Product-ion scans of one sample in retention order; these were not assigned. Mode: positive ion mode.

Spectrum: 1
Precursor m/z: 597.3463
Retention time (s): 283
Peak m/z	Abund
298.217	100
314.212	36
299.224	15
315.206	8
286.219	5
300.227	5
263.040	4
543.296	4
272.152	4

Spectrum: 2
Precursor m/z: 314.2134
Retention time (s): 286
Peak m/z	Abund
314.213	100
159.069	19
172.076	19
175.063	19
312.231	17
188.071	15
184.077	13
198.089	11
196.080	10
185.083	9

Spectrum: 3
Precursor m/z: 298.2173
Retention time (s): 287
Peak m/z	Abund
298.217	100
159.069	34
172.076	30
296.199	26
184.077	18
210.091	12
186.090	7
175.059	7
173.080	5
160.077	5

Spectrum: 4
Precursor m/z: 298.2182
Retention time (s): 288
Peak m/z	Abund
298.218	100
184.077	25
159.069	22
172.075	16
185.083	13
168.080	6
173.081	5
158.063	4
175.065	4
160.068	4

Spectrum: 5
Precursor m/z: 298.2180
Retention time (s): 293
Peak m/z	Abund
298.217	100
159.070	21
172.076	20
184.076	19
185.084	19
296.201	14
186.090	6
210.088	6
211.097	5
173.081	5

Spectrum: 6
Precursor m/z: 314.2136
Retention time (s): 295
Peak m/z	Abund
314.213	100
159.069	21
175.064	17
198.091	16
184.076	12
188.071	11
162.055	10
146.062	9
312.230	8
172.076	8

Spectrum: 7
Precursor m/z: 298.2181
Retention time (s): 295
Peak m/z	Abund
298.220	100
184.077	32
159.069	30
172.077	22
185.083	21
186.089	8
168.082	6
173.085	4
198.094	3
158.058	2

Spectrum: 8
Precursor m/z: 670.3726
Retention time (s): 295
Peak m/z	Abund
381.261	100
315.111	58
409.171	42
527.323	40
503.246	38
263.046	21
185.009	18
561.297	18
129.056	18
245.107	18

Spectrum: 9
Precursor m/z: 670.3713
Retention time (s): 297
Peak m/z	Abund
381.261	100
315.105	60
527.319	31
391.160	29
503.252	28
185.015	27
203.026	21
373.156	18
427.182	17
409.169	17

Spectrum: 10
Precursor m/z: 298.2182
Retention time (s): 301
Peak m/z	Abund
298.219	100
184.076	48
185.084	30
159.069	22
172.076	19
186.089	11
168.081	8
173.082	7
198.090	5

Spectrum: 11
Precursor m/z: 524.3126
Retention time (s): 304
Peak m/z	Abund
381.265	100
211.131	62
357.186	53
245.101	23
85.026	15
153.131	15
305.127	11
382.276	11
391.154	10
175.972	10

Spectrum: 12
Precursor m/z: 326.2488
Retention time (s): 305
Peak m/z	Abund
326.249	100
324.232	65
172.075	49
184.076	20
159.069	19
198.092	17
185.083	7
160.074	6
183.070	6
173.081	6

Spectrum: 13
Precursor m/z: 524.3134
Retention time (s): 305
Peak m/z	Abund
381.263	100
211.129	88
357.187	53
263.049	28
153.130	18
171.144	18
191.026	17
185.015	17
158.998	16
85.031	16

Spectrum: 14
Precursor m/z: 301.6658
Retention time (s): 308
Peak m/z	Abund
175.062	100
159.065	98
147.065	76
172.075	67
188.072	63
299.226	55
160.076	48
189.085	45
245.108	40
175.136	34

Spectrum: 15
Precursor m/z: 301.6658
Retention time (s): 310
Peak m/z	Abund
175.065	100
159.067	85
202.080	39
188.070	37
172.083	36
174.052	32
185.092	27
216.097	26
95.086	25
200.070	24

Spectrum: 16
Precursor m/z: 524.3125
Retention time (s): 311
Peak m/z	Abund
381.266	100
357.189	91
211.133	68
263.047	32
331.145	23
337.146	21
245.105	21
246.101	21
245.044	20
433.257	17

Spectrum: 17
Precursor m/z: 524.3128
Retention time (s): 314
Peak m/z	Abund
357.190	100
381.266	65
211.130	45
409.174	15
415.242	15
263.117	14
153.138	13
167.000	12
287.124	11
110.979	11

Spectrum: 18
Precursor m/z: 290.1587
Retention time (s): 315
Peak m/z	Abund
288.195	100
175.063	29
188.073	15
263.120	5
245.104	5

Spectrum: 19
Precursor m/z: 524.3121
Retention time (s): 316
Peak m/z	Abund
357.195	100
211.129	78
381.263	77
305.129	27
245.105	24
227.093	22
409.179	21
433.241	21
415.237	16
154.136	16

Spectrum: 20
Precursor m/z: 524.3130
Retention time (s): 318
Peak m/z	Abund
357.190	100
381.259	99
211.133	90
245.104	50
305.129	42
263.115	28
227.096	25
433.255	22
221.036	21
171.143	21

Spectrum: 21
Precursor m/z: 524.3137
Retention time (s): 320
Peak m/z	Abund
381.261	100
357.190	88
211.136	51
187.058	23
415.237	19
263.045	16
98.974	14
134.995	13
209.089	11
203.097	11

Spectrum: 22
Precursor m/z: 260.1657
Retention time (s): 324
Peak m/z	Abund
260.168	100
175.066	51
186.056	12
188.077	8
187.088	8
147.070	8
118.063	5
133.047	4
174.058	4
159.071	4

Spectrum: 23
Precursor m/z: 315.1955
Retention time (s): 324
Peak m/z	Abund
175.063	100
146.063	81
188.075	81
189.073	68
186.056	53
159.066	41
158.063	35
296.336	35
181.091	30
176.064	28

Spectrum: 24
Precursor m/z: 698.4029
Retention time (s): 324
Peak m/z	Abund
409.294	100
315.105	71
409.176	35
555.348	27
503.234	26
537.218	21
85.027	20
538.229	16
129.053	16
153.054	15

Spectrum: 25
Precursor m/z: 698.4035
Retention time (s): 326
Peak m/z	Abund
315.107	100
409.292	99
245.032	41
211.132	25
173.017	21
333.112	18
328.148	18
373.146	17
357.215	16
393.461	16

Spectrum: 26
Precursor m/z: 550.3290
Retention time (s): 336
Peak m/z	Abund
407.274	100
357.188	93
211.132	82
317.133	26
329.124	17
85.027	16
235.097	16
185.084	15
286.182	15
409.175	15

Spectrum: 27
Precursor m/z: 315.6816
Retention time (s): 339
Peak m/z	Abund
175.064	100
188.069	63
296.327	63
176.075	32
146.061	30
170.961	29
71.054	24
169.140	21
174.053	21
229.202	21

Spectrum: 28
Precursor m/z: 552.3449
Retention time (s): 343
Peak m/z	Abund
357.188	100
409.299	99
211.130	66
177.007	39
263.038	39
153.125	35
245.103	35
385.207	32
163.143	31
340.324	31

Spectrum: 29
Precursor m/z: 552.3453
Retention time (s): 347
Peak m/z	Abund
409.293	100
357.191	84
211.128	66
173.008	34
263.056	27
266.152	27
305.137	26
169.049	23
409.164	20
410.292	20

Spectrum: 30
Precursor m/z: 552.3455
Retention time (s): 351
Peak m/z	Abund
409.300	100
357.189	80
211.136	44
305.127	39
199.161	25
263.117	23
340.316	20
203.033	19
169.047	19
263.060	17

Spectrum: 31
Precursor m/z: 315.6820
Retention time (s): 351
Peak m/z	Abund
188.071	100
175.063	90
202.086	42
176.069	33
99.042	28
297.321	21
190.992	19
206.105	17
197.083	16
158.062	16

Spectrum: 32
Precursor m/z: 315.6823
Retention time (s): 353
Peak m/z	Abund
175.061	100
188.079	34
146.061	23
173.084	19
296.326	17
240.029	16
227.017	15
285.209	14
189.042	14
200.101	14

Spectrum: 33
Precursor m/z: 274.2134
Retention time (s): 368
Peak m/z	Abund
274.215	100
258.191	30
272.200	30
159.063	27
160.070	20
259.191	16
175.060	13
172.078	12
188.072	11
259.295	10

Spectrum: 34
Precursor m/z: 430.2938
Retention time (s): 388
Peak m/z	Abund
430.294	100
318.168	74
427.330	15
317.314	12
319.177	11
121.088	10
251.267	8
324.337	8
261.153	7
292.228	7

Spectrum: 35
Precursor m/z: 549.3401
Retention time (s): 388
Peak m/z	Abund
549.347	100
546.380	31
377.194	31
225.078	30
489.323	29
265.061	17
378.195	17
325.095	16
395.778	16
331.215	14

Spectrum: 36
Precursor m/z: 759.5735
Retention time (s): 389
Peak m/z	Abund
759.573	100
535.334	20
517.305	16
647.595	13
184.071	11
102.091	11
387.227	11
186.126	10
402.285	10
181.048	9

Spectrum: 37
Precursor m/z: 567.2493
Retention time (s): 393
Peak m/z	Abund
294.062	100
567.253	41
283.265	16
295.074	12
192.069	10
97.105	9
266.273	9
327.040	9
121.102	9
109.098	9

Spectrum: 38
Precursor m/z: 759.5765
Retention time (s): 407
Peak m/z	Abund
759.570	100
535.320	16
647.459	11
260.172	10
648.453	8
444.261	7
517.301	7
423.188	6
394.296	6
701.248	6

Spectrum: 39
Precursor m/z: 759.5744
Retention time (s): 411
Peak m/z	Abund
759.572	100
647.451	27
648.448	24
535.327	19
423.204	16
536.323	11
260.175	10
103.124	8
261.132	8
350.226	7

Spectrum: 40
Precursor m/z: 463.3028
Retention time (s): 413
Peak m/z	Abund
463.301	100
351.183	34
295.122	9
219.106	9
305.204	9
288.209	8
264.169	8
59.019	8
127.094	7
263.123	7

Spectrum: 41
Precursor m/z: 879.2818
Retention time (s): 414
Peak m/z	Abund
471.103	100
473.104	53
172.117	41
472.103	27
116.057	11
474.105	11
128.143	7
289.097	4
475.097	4

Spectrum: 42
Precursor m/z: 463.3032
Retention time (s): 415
Peak m/z	Abund
463.303	100
351.177	32
352.182	17
165.094	11
159.057	9
113.068	8
184.884	7
220.097	6
239.061	6
259.239	6

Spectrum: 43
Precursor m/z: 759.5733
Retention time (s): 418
Peak m/z	Abund
759.581	100
647.451	34
535.337	21
302.171	14
757.491	14
221.063	12
210.077	12
369.191	12
648.435	12
758.019	12

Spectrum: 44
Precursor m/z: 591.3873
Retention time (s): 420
Peak m/z	Abund
591.386	100
480.252	10
479.267	9
589.426	7
514.437	7
566.797	7
164.080	6
286.173	6
391.288	6
215.142	5

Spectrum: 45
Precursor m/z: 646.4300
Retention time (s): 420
Peak m/z	Abund
646.430	100
644.415	58
234.153	30
280.155	28
262.142	20
244.137	17
302.136	15
207.140	14
320.155	14
278.138	14

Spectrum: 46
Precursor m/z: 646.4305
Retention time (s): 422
Peak m/z	Abund
646.430	100
644.412	43
280.150	32
205.092	25
223.098	23
234.143	21
232.125	20
262.139	19
534.305	18
586.406	17

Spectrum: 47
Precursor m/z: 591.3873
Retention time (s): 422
Peak m/z	Abund
591.389	100
479.254	11
480.258	10
367.136	9
589.422	8
477.326	6
286.175	6
587.591	5
277.086	5
258.194	5

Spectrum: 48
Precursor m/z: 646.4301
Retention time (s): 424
Peak m/z	Abund
646.430	100
586.413	34
280.157	27
262.141	19
644.413	18
414.260	17
216.137	16
584.393	16
644.304	15
251.125	14

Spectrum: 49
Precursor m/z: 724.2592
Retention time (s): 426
Peak m/z	Abund
683.234	100
685.229	48
684.237	27
667.197	20
627.168	10
433.123	9
686.246	8
415.106	7
668.217	7
361.206	6

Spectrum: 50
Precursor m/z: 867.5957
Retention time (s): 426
Peak m/z	Abund
477.320	100
478.322	27
474.355	12
153.056	6
479.328	6
171.067	6
475.356	5
365.191	4

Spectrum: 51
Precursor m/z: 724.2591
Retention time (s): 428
Peak m/z	Abund
683.234	100
685.229	50
684.233	42
667.200	15
669.208	10
359.047	10
686.244	10
260.155	9
399.075	8
415.110	8

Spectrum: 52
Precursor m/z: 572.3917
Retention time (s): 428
Peak m/z	Abund
572.393	100
266.137	39
248.130	35
512.368	31
400.252	22
348.151	16
317.172	15
202.119	15
460.268	15
513.371	12

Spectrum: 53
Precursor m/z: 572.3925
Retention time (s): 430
Peak m/z	Abund
572.393	100
266.139	33
248.129	23
400.242	18
460.267	17
512.372	14
202.124	10
220.128	7
513.375	7
249.133	6

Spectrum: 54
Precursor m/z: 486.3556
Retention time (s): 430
Peak m/z	Abund
486.357	100
374.229	62
375.234	25
262.104	12
376.243	5
245.032	4
245.271	4
402.310	4
107.090	4
189.033	4

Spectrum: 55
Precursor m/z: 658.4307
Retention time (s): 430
Peak m/z	Abund
658.432	100
292.155	70
274.146	32
293.155	25
598.406	22
201.132	16
311.169	14
486.277	14
599.412	13
246.146	13

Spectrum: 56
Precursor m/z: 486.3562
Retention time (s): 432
Peak m/z	Abund
486.356	100
374.231	50
375.237	12
262.105	7
376.235	3
285.101	3
251.105	2
483.361	2

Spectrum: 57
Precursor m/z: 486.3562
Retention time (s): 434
Peak m/z	Abund
486.358	100
374.234	35
375.232	14
358.204	11
376.243	10
188.149	7
197.083	7
246.251	6
239.161	6
484.372	6

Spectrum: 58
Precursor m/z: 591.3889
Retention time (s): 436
Peak m/z	Abund
591.385	100
479.278	12
589.410	9
175.035	8
165.062	7
193.042	7
531.370	7
481.271	7
588.560	6
125.097	6

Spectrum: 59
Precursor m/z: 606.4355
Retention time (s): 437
Peak m/z	Abund
322.167	100
276.163	22
434.293	16
606.441	14
324.165	11
546.414	9
323.173	9
304.158	9
270.186	7
189.121	5

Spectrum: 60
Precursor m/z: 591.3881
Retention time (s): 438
Peak m/z	Abund
591.387	100
213.077	22
479.262	22
211.057	19
589.412	14
193.051	13
167.068	13
533.382	10
588.562	8
149.061	6

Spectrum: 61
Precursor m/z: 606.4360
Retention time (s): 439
Peak m/z	Abund
322.164	100
276.158	37
434.289	36
582.935	12
546.420	11
280.151	11
278.181	10
216.130	10
603.418	10
173.130	9

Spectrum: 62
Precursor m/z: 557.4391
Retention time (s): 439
Peak m/z	Abund
557.442	100
288.191	13
292.162	10
190.130	9
295.188	9
554.430	9
554.902	9
260.169	8
130.159	8
213.100	8

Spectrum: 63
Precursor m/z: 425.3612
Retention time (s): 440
Peak m/z	Abund
425.361	100
423.328	11
407.305	2
118.049	1
256.283	1
124.044	1
253.120	1
184.079	1
121.109	1
161.130	1

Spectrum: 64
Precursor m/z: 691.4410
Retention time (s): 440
Peak m/z	Abund
691.441	100
251.093	64
269.104	56
205.087	23
688.474	20
325.165	20
233.083	19
252.097	10
631.415	10
223.094	9

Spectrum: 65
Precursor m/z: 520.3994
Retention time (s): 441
Peak m/z	Abund
250.144	100
278.140	36
520.407	27
191.112	17
296.154	15
408.272	14
232.138	11
251.150	11
149.097	10
190.117	9

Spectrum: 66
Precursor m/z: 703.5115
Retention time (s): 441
Peak m/z	Abund
703.518	100
591.379	27
286.150	22
350.164	21
592.400	17
235.126	11
701.512	10
349.129	10
288.195	8
434.290	8

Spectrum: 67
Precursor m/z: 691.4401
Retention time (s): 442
Peak m/z	Abund
691.442	100
251.093	88
269.106	82
689.489	35
205.088	32
688.476	32
325.170	27
631.418	27
233.080	23
223.101	20

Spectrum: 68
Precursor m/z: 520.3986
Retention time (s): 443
Peak m/z	Abund
250.145	100
191.105	22
520.394	18
190.125	15
251.147	15
278.138	13
232.138	11
149.089	11
296.151	10
409.276	9

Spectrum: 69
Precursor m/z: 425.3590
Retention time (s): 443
Peak m/z	Abund
423.324	100
425.361	64
407.298	22
375.255	7
352.221	7
408.296	6
204.188	6
285.263	6
394.283	4

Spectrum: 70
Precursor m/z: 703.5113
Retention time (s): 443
Peak m/z	Abund
703.517	100
591.381	18
322.171	10
479.259	9
701.508	6
240.138	6
286.172	5
436.339	5
434.293	4
327.086	4

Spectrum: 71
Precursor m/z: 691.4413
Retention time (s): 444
Peak m/z	Abund
251.092	100
688.473	38
691.441	29
689.481	27
233.080	23
269.099	21
205.084	17
252.091	13
177.094	10
187.074	10

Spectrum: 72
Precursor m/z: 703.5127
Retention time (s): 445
Peak m/z	Abund
703.508	100
701.481	23
591.390	17
320.153	15
592.388	13
700.476	12
479.259	9
260.164	8
274.137	5
321.152	5

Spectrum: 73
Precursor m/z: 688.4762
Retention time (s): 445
Peak m/z	Abund
688.474	100
251.091	76
205.088	31
686.459	28
516.325	26
685.436	24
628.460	19
233.089	19
262.146	19
626.441	19

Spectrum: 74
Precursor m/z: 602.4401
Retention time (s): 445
Peak m/z	Abund
225.076	100
602.437	93
545.380	42
207.064	24
493.273	22
189.059	18
161.059	17
490.318	16
433.253	16
179.073	14

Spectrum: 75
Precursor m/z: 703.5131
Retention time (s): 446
Peak m/z	Abund
703.511	100
700.479	63
701.479	54
320.150	45
302.141	24
246.152	24
528.331	20
274.146	20
256.133	18
588.345	17

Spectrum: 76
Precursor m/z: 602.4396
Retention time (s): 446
Peak m/z	Abund
602.441	100
225.076	40
490.308	36
600.419	21
493.272	19
545.381	16
433.254	12
299.154	11
133.064	8
189.047	8

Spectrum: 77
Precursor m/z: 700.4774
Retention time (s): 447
Peak m/z	Abund
700.474	100
320.150	54
528.329	29
416.201	27
640.458	18
228.136	13
302.134	12
529.328	12
641.456	12
588.351	12

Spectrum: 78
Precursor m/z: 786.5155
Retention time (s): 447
Peak m/z	Abund
122.099	100
786.507	45
346.163	26
300.163	22
254.159	19
124.089	17
726.476	17
286.179	16
614.365	14
364.181	14

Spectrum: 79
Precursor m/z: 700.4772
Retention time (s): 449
Peak m/z	Abund
700.480	100
274.147	36
528.328	33
320.147	24
640.466	21
416.201	16
591.390	16
246.152	16
584.384	14
641.462	14

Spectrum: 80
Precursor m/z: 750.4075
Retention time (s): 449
Peak m/z	Abund
709.384	100
710.393	49
711.384	45
712.385	24
693.354	17
695.345	10
240.968	7
88.110	7
86.099	6
335.054	6

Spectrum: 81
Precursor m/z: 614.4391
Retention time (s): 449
Peak m/z	Abund
614.442	100
502.314	54
503.328	26
390.192	13
573.300	11
195.066	9
165.062	8
161.106	7
185.162	7
347.257	7

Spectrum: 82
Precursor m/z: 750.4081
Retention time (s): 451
Peak m/z	Abund
709.375	100
711.380	64
710.390	53
88.113	16
712.373	15
693.361	13
487.186	11
748.521	11
619.440	10
408.315	8

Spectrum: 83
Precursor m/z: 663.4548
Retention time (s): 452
Peak m/z	Abund
495.271	100
551.330	86
439.208	68
383.144	39
496.271	36
607.397	30
552.335	23
440.210	18
608.399	11
327.080	10

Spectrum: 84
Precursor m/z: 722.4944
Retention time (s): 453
Peak m/z	Abund
685.438	100
495.267	74
551.332	61
607.397	58
439.206	39
496.267	32
663.446	29
686.441	26
552.344	24
664.470	20

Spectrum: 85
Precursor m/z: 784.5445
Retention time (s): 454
Peak m/z	Abund
122.098	100
124.090	13
123.096	13
607.387	6

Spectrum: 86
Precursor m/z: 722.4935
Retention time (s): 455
Peak m/z	Abund
685.437	100
551.332	50
607.393	50
495.265	37
439.206	29
608.398	24
664.468	18
663.458	17
496.277	16
552.332	16

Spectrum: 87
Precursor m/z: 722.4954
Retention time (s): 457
Peak m/z	Abund
685.433	100
551.329	37
607.386	33
439.204	29
495.266	26
663.454	13
686.446	11
440.206	11
608.391	11
552.331	8

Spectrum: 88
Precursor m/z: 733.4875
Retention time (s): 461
Peak m/z	Abund
733.486	100
279.087	35
233.082	25
297.102	20
561.340	18
261.087	17
207.103	17
449.216	16
730.529	16
622.377	14

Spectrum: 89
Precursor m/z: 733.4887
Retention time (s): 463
Peak m/z	Abund
733.484	100
279.086	59
207.104	33
297.096	27
673.462	23
730.517	20
261.077	18
731.536	17
235.095	17
233.073	16

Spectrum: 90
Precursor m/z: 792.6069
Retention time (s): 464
Peak m/z	Abund
130.158	100
260.167	31
131.164	14
607.392	11
451.368	8
143.088	7
409.770	7
271.207	7
303.135	6
754.441	6

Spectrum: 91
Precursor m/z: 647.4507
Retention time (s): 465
Peak m/z	Abund
647.454	100
535.332	32
190.123	18
211.061	14
536.337	11
479.251	8
286.149	8
490.347	7
434.292	7
645.481	7

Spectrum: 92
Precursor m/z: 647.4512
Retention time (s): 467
Peak m/z	Abund
647.452	100
535.327	23
536.328	6
190.129	5
213.073	5
139.074	4
149.064	4
423.202	4
424.217	3
350.144	3

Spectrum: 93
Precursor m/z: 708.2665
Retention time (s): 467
Peak m/z	Abund
667.242	100
669.238	46
668.247	23
651.220	11
670.236	9
383.088	8
399.088	7
653.210	7
333.045	6
595.140	6

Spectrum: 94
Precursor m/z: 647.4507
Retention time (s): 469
Peak m/z	Abund
647.456	100
535.324	29
213.077	22
589.447	21
537.339	12
195.061	12
304.157	12
185.082	10
590.449	8
645.507	8

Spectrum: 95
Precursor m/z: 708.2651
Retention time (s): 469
Peak m/z	Abund
667.242	100
669.238	44
668.244	35
670.242	16
651.211	14
333.066	13
383.080	12
635.167	12
317.046	12
433.122	11

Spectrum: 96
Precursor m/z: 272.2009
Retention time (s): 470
Peak m/z	Abund
272.203	100
172.080	31
270.189	28
184.076	27
185.079	22
159.071	22
270.320	9
130.072	9
167.091	9
188.071	9

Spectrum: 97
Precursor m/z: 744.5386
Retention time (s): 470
Peak m/z	Abund
251.092	100
269.104	91
233.080	57
744.541	52
205.084	50
742.525	25
687.479	18
223.092	15
684.526	13
187.076	12

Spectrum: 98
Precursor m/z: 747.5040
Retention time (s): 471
Peak m/z	Abund
747.504	100
269.104	83
251.092	76
233.082	37
205.087	32
744.542	30
745.544	21
270.107	15
177.092	15
687.489	14

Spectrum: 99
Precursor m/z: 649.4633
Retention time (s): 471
Peak m/z	Abund
647.451	100
649.458	38
213.080	21
535.321	16
378.240	13
177.048	13
212.065	12
183.069	12
589.440	11
537.329	11

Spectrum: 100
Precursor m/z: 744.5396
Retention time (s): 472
Peak m/z	Abund
251.092	100
269.103	87
744.546	54
233.085	32
575.352	25
308.150	24
189.094	24
205.086	24
572.392	20
460.274	19

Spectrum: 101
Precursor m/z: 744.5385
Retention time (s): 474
Peak m/z	Abund
251.092	100
744.541	83
269.109	51
742.523	48
460.269	32
216.135	24
572.398	23
308.138	17
684.521	14
262.146	13

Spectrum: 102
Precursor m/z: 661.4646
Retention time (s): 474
Peak m/z	Abund
661.465	100
225.082	26
549.333	15
179.071	8
226.077	8
489.312	7
658.505	7
151.074	6
550.338	6
659.493	5

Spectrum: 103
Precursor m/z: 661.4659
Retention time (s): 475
Peak m/z	Abund
661.469	100
225.078	45
549.343	18
179.071	16
601.446	13
207.068	12
377.191	10
489.321	8
658.510	7
226.079	7

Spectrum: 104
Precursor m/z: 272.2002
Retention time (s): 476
Peak m/z	Abund
272.201	100
159.066	40
184.071	39
270.193	32
172.079	28
185.088	10
169.091	9
118.070	8
173.081	8
158.063	8

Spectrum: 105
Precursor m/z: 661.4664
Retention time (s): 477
Peak m/z	Abund
661.466	100
225.077	46
601.447	13
207.065	12
658.507	12
549.344	11
377.194	10
489.318	10
179.071	10
189.056	8

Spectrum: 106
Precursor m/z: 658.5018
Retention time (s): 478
Peak m/z	Abund
225.075	100
658.503	59
549.345	38
207.064	31
179.072	30
601.450	28
489.324	18
161.060	17
243.092	16
197.079	15

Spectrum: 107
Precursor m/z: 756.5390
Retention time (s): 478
Peak m/z	Abund
756.540	100
320.148	46
472.263	25
696.517	24
584.389	19
302.143	18
360.155	17
644.407	14
585.389	13
246.151	11

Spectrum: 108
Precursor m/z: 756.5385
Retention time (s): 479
Peak m/z	Abund
756.542	100
320.152	47
584.392	25
256.134	15
292.149	12
321.153	12
645.410	11
246.147	11
472.273	9
257.141	8

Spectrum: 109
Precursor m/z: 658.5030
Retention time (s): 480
Peak m/z	Abund
225.075	100
658.500	56
489.315	18
207.067	15
434.260	12
547.383	12
546.376	12
133.064	11
549.347	11
189.059	10

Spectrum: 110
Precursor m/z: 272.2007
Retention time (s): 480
Peak m/z	Abund
272.199	100
184.075	28
159.066	24
270.183	23
172.083	13
198.079	12
173.075	10
240.028	10
185.081	9
168.089	7

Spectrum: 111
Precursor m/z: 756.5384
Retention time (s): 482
Peak m/z	Abund
756.539	100
320.147	26
256.136	21
228.141	18
644.423	13
585.406	11
274.141	10
584.394	10
246.147	9
472.260	9

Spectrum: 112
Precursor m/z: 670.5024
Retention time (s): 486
Peak m/z	Abund
670.507	100
558.380	32
446.259	19
559.373	11
447.244	7
336.117	5
652.357	4
225.148	4
334.137	4
207.215	4

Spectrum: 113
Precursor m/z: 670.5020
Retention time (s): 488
Peak m/z	Abund
670.508	100
558.382	30
446.255	26
447.263	10
559.356	9
334.128	8
311.293	6
316.119	6
312.298	6
283.254	6

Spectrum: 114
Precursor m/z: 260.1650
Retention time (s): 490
Peak m/z	Abund
260.169	100
175.066	35
188.070	12
117.061	8
147.066	8
159.062	8
186.055	8
200.111	7
210.217	7
190.084	6

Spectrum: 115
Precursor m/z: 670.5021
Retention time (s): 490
Peak m/z	Abund
670.503	100
558.369	30
335.125	13
121.102	12
88.109	11
311.282	10
334.127	9
277.162	8
528.266	8
446.262	8

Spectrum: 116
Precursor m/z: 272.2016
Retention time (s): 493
Peak m/z	Abund
272.201	100
184.073	31
270.195	25
185.082	24
172.074	14
159.069	12
176.066	9
119.104	8
131.165	8
242.088	7

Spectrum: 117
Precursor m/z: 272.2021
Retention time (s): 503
Peak m/z	Abund
272.202	100
159.068	68
270.189	36
184.077	23
185.080	14
186.083	12
188.071	10
187.119	9
168.077	9
173.076	8

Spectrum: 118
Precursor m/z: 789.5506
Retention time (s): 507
Peak m/z	Abund
789.548	100
677.430	29
279.086	25
729.528	21
786.580	21
207.101	20
235.104	19
286.178	16
565.270	13
679.427	13

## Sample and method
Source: Pseudomonas aeruginosa
Instrument: microTOF LC
Strain: PA14
Extract: ethyl acetate/methanol
Genotype: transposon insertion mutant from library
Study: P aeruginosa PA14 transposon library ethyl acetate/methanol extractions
